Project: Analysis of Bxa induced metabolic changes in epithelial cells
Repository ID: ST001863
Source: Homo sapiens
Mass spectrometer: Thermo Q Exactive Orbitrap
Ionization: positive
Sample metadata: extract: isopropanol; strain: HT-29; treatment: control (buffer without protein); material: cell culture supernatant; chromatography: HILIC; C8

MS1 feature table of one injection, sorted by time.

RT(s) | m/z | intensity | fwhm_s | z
416 | 112.087 | 2.6e4 | 5 | -
416 | 74.096 | 1.5e5 | 1 | -
416 | 91.054 | 7.6e4 | 2 | 1
416 | 318.191 | 4.8e4 | 4 | -
416 | 319.137 | 2.4e4 | 5 | -
416 | 406.132 | 4.1e4 | 4 | 1
416 | 183.078 | 3.1e4 | 4 | 1
417 | 610.175 | 8.1e4 | 4 | -
417 | 95.049 | 5.0e4 | 3 | 1
417 | 385.137 | 3.5e4 | 2 | 1
417 | 121.065 | 2.1e4 | 3 | -
417 | 220.037 | 1.9e4 | 3 | -
418 | 611.179 | 2.4e4 | 4 | -
418 | 196.170 | 1.8e5 | 4 | -
418 | 588.410 | 3.0e4 | 3 | 1
418 | 690.116 | 1.9e4 | 6 | -
419 | 497.089 | 1.6e5 | 6 | 1
419 | 566.428 | 5.3e4 | 3 | 1
419 | 74.096 | 1.8e5 | 3 | 1
419 | 289.293 | 8.1e4 | 10 | -
419 | 158.154 | 3.3e4 | 4 | -
419 | 700.145 | 1.9e4 | 3 | 1
419 | 124.087 | 1.7e5 | 6 | 1
419 | 102.128 | 1.2e5 | 8 | -
419 | 365.278 | 8.8e4 | 3 | 1
419 | 413.106 | 3.8e4 | 3 | 1
419 | 250.178 | 3.2e4 | 6 | 1
419 | 157.097 | 2.6e4 | 6 | -
420 | 294.033 | 6.7e4 | 4 | 1
420 | 171.185 | 3.4e4 | 11 | -
420 | 481.094 | 2.7e4 | 4 | 1
420 | 343.296 | 7.1e4 | 3 | 1
420 | 100.112 | 2.8e4 | 11 | -
420 | 316.321 | 1.7e5 | 10 | -
420 | 362.020 | 1.0e5 | 4 | 1
420 | 144.982 | 7.9e4 | 11 | -
420 | 146.081 | 2.1e4 | 22 | -
420 | 430.008 | 2.1e4 | 3 | -
421 | 74.096 | 1.9e5 | 4 | -
421 | 203.081 | 1.2e5 | 13 | -
421 | 134.060 | 7.7e4 | 10 | 1
421 | 158.027 | 7.4e4 | 21 | 1
421 | 221.092 | 1.9e4 | 6 | -
421 | 172.085 | 4.3e4 | 10 | 1
421 | 262.180 | 4.1e4 | 10 | 1
421 | 171.078 | 2.6e4 | 10 | -
421 | 158.964 | 2.4e4 | 4 | -
421 | 130.159 | 2.4e4 | 11 | -
421 | 167.154 | 2.4e4 | 12 | -
421 | 102.128 | 1.3e5 | 4 | -
421 | 226.952 | 1.0e5 | 3 | -
421 | 296.046 | 8.0e4 | 3 | 1
421 | 608.386 | 5.4e4 | 4 | 1
421 | 118.086 | 5.2e4 | 11 | -
421 | 146.980 | 4.0e4 | 7 | -
421 | 330.301 | 3.5e4 | 11 | -
422 | 150.128 | 1.5e5 | 3 | 1
422 | 317.325 | 3.3e4 | 10 | -
422 | 526.432 | 2.4e4 | 12 | -
422 | 210.050 | 7.5e4 | 4 | 1
422 | 170.086 | 5.8e4 | 2 | -
422 | 111.055 | 2.9e4 | 4 | -
422 | 197.103 | 3.2e4 | 4 | -
422 | 346.025 | 2.7e4 | 5 | -
422 | 438.379 | 2.5e4 | 11 | -
423 | 228.196 | 3.6e4 | 6 | -
423 | 447.110 | 2.3e4 | 5 | -
423 | 454.111 | 1.2e5 | 3 | 1
423 | 363.127 | 2.0e4 | 3 | -
423 | 312.041 | 1.9e5 | 6 | 1
423 | 379.122 | 2.9e4 | 5 | 1
423 | 533.105 | 2.8e4 | 2 | -
423 | 476.093 | 2.8e4 | 3 | 1
424 | 465.118 | 6.1e4 | 6 | 1
424 | 550.207 | 3.9e4 | 5 | -
424 | 244.053 | 6.9e4 | 6 | 1
424 | 618.194 | 3.1e4 | 5 | 1
425 | 329.143 | 1.6e5 | 5 | 1
425 | 367.122 | 5.1e4 | 3 | 1
425 | 203.053 | 2.7e4 | 6 | -
425 | 482.220 | 3.0e4 | 3 | 1
425 | 205.068 | 2.4e4 | 5 | -
425 | 154.084 | 2.2e4 | 3 | -
426 | 397.130 | 6.3e4 | 5 | 1
426 | 150.058 | 5.5e4 | 1 | -
426 | 133.099 | 3.9e4 | 4 | -
427 | 799.669 | 1.0e5 | 5 | -
427 | 797.653 | 2.0e4 | 4 | -
428 | 783.637 | 3.5e4 | 3 | 1
428 | 568.163 | 2.1e4 | 2 | -
428 | 773.654 | 5.2e4 | 4 | 1
428 | 192.159 | 3.1e4 | 4 | 1
428 | 302.196 | 2.1e4 | 3 | -
428 | 165.113 | 2.0e4 | 6 | -
429 | 74.096 | 1.5e5 | 2 | 1
429 | 134.060 | 2.4e4 | 4 | -
429 | 152.070 | 1.9e5 | 4 | 1
429 | 397.080 | 2.1e4 | 7 | -
429 | 337.057 | 2.0e4 | 3 | -
430 | 74.096 | 1.5e5 | 2 | 1
